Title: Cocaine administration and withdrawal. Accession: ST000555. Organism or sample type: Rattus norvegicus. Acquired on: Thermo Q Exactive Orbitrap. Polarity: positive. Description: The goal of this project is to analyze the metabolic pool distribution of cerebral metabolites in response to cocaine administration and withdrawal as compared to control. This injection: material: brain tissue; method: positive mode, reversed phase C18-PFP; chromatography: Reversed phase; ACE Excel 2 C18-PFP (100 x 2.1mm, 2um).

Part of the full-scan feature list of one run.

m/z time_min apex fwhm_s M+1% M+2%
923.1 2.97 4.0e4 13 - -
885.0 2.97 3.9e4 4 - -
838.5 2.97 3.6e4 8 - -
790.9 2.97 3.5e4 6 - -
193.3 2.97 3.4e4 5 - -
630.5 2.97 3.4e4 4 - -
773.5 2.97 3.3e4 5 - -
657.1 2.98 1.2e5 2 - -
748.0 2.98 1.0e5 3 - -
480.5 2.98 1.0e5 2 24 -
233.2 2.98 9.7e4 2 - -
875.6 2.98 8.7e4 2 - -
845.3 2.98 7.7e4 2 62 -
712.4 2.98 7.5e4 2 - -
883.3 2.98 7.4e4 4 48 -
843.7 2.98 6.9e4 7 - -
194.7 2.98 6.8e4 5 - -
614.3 2.98 6.7e4 5 - -
623.5 2.98 6.5e4 5 - -
142.2 2.98 6.0e4 2 - -
716.2 2.98 5.2e4 4 - -
610.2 2.98 5.0e4 2 - -
842.4 2.98 4.6e4 3 - -
930.4 2.98 4.5e4 4 - -
670.4 2.98 4.3e4 4 - -
939.7 2.98 4.3e4 3 - -
993.5 2.98 4.2e4 5 - -
778.8 2.98 4.1e4 5 - -
415.4 2.98 3.8e4 4 - -
805.6 2.98 3.6e4 4 - -
578.2 2.98 3.3e4 3 - -
816.5 2.98 1.4e5 2 58 -
651.4 2.98 1.3e5 3 36 -
605.5 2.98 1.2e5 2 - -
708.2 2.98 1.1e5 3 - -
644.8 2.98 8.1e4 4 - -
615.1 2.98 7.6e4 3 - -
943.8 2.98 7.2e4 4 - -
726.0 2.98 7.0e4 3 - -
341.4 2.98 6.8e4 3 - -
500.3 2.98 6.8e4 2 - -
741.0 2.98 5.7e4 5 - -
521.8 2.98 5.3e4 2 - -
764.2 2.98 3.7e4 7 - -
601.5 2.99 1.2e5 3 49 -
659.6 2.99 8.8e4 3 - -
806.1 2.99 7.8e4 3 - -
653.6 2.99 7.5e4 4 - -
640.3 2.99 7.5e4 2 - -
810.3 2.99 6.6e4 3 - -
830.7 2.99 6.3e4 2 - -
706.4 2.99 6.1e4 4 - -
626.9 2.99 4.2e4 2 - -
210.0 2.99 3.7e4 7 - -
672.5 2.99 3.6e4 4 - -
984.3 2.99 3.5e4 5 - -
537.3 2.99 3.3e4 6 - -
889.3 2.99 3.2e4 4 - -
814.1 3.00 9.3e4 7 - -
632.7 3.00 7.6e4 3 - -
686.7 3.00 7.0e4 8 62 -
970.0 3.00 5.1e4 1 - -
730.0 3.00 5.1e4 3 - -
737.9 3.00 4.5e4 4 - -
904.1 3.00 4.0e4 3 - -
444.7 3.00 4.0e4 4 - -
721.5 3.00 3.7e4 4 - -
598.8 3.00 9.7e4 5 - -
543.1 3.00 8.9e4 3 - -
886.8 3.00 6.6e4 4 - -
843.3 3.00 6.0e4 2 - -
187.0 3.00 5.1e4 24 - -
579.8 3.00 5.1e4 4 - -
927.2 3.00 4.5e4 2 - -
669.6 3.00 4.4e4 2 - -
625.6 3.00 4.2e4 4 - -
710.9 3.00 4.0e4 2 - -
440.3 3.00 4.0e4 2 - -
751.6 3.00 3.9e4 2 - -
741.5 3.00 3.4e4 6 - -
722.5 3.01 1.4e5 2 - -
682.4 3.01 1.3e5 7 - -
591.3 3.01 9.8e4 4 - -
696.6 3.01 7.9e4 3 - -
758.8 3.01 5.9e4 5 - -
633.3 3.01 5.5e4 2 - -
931.8 3.01 4.6e4 4 - -
878.4 3.01 4.2e4 6 - -
801.7 3.01 3.8e4 6 - -
852.8 3.01 3.6e4 2 - -
886.3 3.01 3.6e4 6 - -
531.8 3.02 1.2e5 2 - -
609.1 3.02 1.0e5 5 55 -
680.2 3.02 8.6e4 3 - -
597.7 3.02 6.9e4 3 - -
254.0 3.02 6.4e4 3 - -
532.5 3.02 5.8e4 3 - -
545.6 3.02 5.2e4 4 - -
656.3 3.02 4.4e4 2 - -
925.9 3.02 4.3e4 8 - -
911.7 3.02 4.3e4 4 - -
619.7 3.02 4.2e4 6 - -
557.9 3.02 1.5e5 2 - -
841.5 3.02 8.3e4 2 - -
684.9 3.02 7.9e4 5 - -
636.6 3.02 7.8e4 3 - -
637.8 3.02 7.2e4 3 - -
693.5 3.02 6.9e4 8 - -
630.9 3.02 6.7e4 2 - -
691.3 3.02 4.2e4 5 - -
874.4 3.02 3.9e4 3 - -
793.3 3.03 1.5e5 4 - -
583.5 3.03 1.3e5 3 - -
728.8 3.03 1.2e5 5 - -
627.5 3.03 9.8e4 4 - -
971.8 3.03 8.8e4 4 - -
586.2 3.03 6.7e4 3 - -
796.1 3.03 6.5e4 10 75 -
611.3 3.03 5.9e4 3 - -
742.6 3.03 5.0e4 8 - -
867.4 3.03 4.7e4 2 - -
718.0 3.03 4.6e4 3 - -
652.9 3.03 4.4e4 6 - -
840.8 3.03 4.3e4 2 - -
593.3 3.03 3.9e4 8 - -
699.2 3.03 3.7e4 3 - -
715.6 3.03 3.4e4 4 - -
783.9 3.04 1.1e5 4 - -
811.6 3.04 9.3e4 2 - -
964.0 3.04 5.7e4 4 48 -
962.2 3.04 5.2e4 2 - -
712.9 3.04 5.0e4 3 - -
688.8 3.04 4.5e4 8 - -
280.3 3.04 4.4e4 2 - -
882.6 3.04 4.2e4 2 - -
802.1 3.04 4.0e4 2 - -
813.2 3.04 1.2e5 3 - -
628.2 3.04 8.9e4 3 - -
612.2 3.04 8.8e4 2 - -
216.1 3.04 7.6e4 2 - -
681.2 3.04 6.8e4 3 - -
815.6 3.04 6.3e4 5 - -
804.6 3.04 5.4e4 2 - -
643.4 3.04 4.8e4 5 - -
869.6 3.04 3.8e4 4 - -
881.5 3.04 3.6e4 6 - -
462.3 3.04 3.4e4 2 - -
359.4 3.04 3.4e4 3 - -
503.0 3.04 3.4e4 3 - -
346.3 3.05 8.1e4 2 - -
740.3 3.05 7.2e4 4 - -
629.6 3.05 6.4e4 2 - -
912.3 3.05 6.3e4 4 - -
760.3 3.05 6.0e4 3 - -
692.4 3.05 5.8e4 2 - -
807.0 3.05 5.2e4 3 80 -
607.3 3.05 5.1e4 4 - -
726.2 3.05 5.1e4 4 - -
347.3 3.05 4.9e4 2 - -
757.0 3.05 4.6e4 6 - -
701.1 3.05 4.5e4 2 - -
968.3 3.05 4.2e4 4 - -
907.0 3.05 4.1e4 3 - -
941.9 3.05 4.0e4 2 - -
837.3 3.05 3.8e4 8 - -
823.4 3.05 3.6e4 4 - -
967.4 3.05 3.5e4 3 - -
574.4 3.05 3.5e4 4 - -
952.0 3.05 3.5e4 3 - -
703.3 3.05 3.4e4 4 - -
645.4 3.05 3.4e4 4 - -
673.7 3.06 1.3e5 4 - -
897.6 3.06 9.2e4 4 - -
211.2 3.06 8.8e4 4 - -
778.2 3.06 7.7e4 3 - -
781.0 3.06 6.5e4 9 - -
695.2 3.06 6.4e4 2 - -
830.4 3.06 5.6e4 4 - -
646.6 3.06 5.4e4 2 - -
603.1 3.06 4.6e4 2 - -
733.0 3.06 4.4e4 4 - -
939.0 3.06 4.4e4 2 - -
982.3 3.06 4.2e4 5 - -
931.3 3.06 4.1e4 4 - -
608.3 3.06 4.0e4 4 - -
402.7 3.06 3.8e4 2 - -
614.1 3.06 3.8e4 4 - -
568.9 3.06 3.7e4 3 - -
548.4 3.06 1.3e5 3 - -
673.1 3.06 1.1e5 4 - -
769.8 3.06 6.9e4 3 - -
618.0 3.06 3.8e4 9 - -
571.3 3.06 3.7e4 4 - -
717.4 3.06 3.4e4 4 - -
780.5 3.07 7.9e4 4 - -
634.0 3.07 5.5e4 4 - -
576.4 3.07 5.5e4 6 40 -
648.3 3.07 5.3e4 4 - -
970.0 3.07 4.6e4 5 - -
765.3 3.08 9.2e4 6 - -
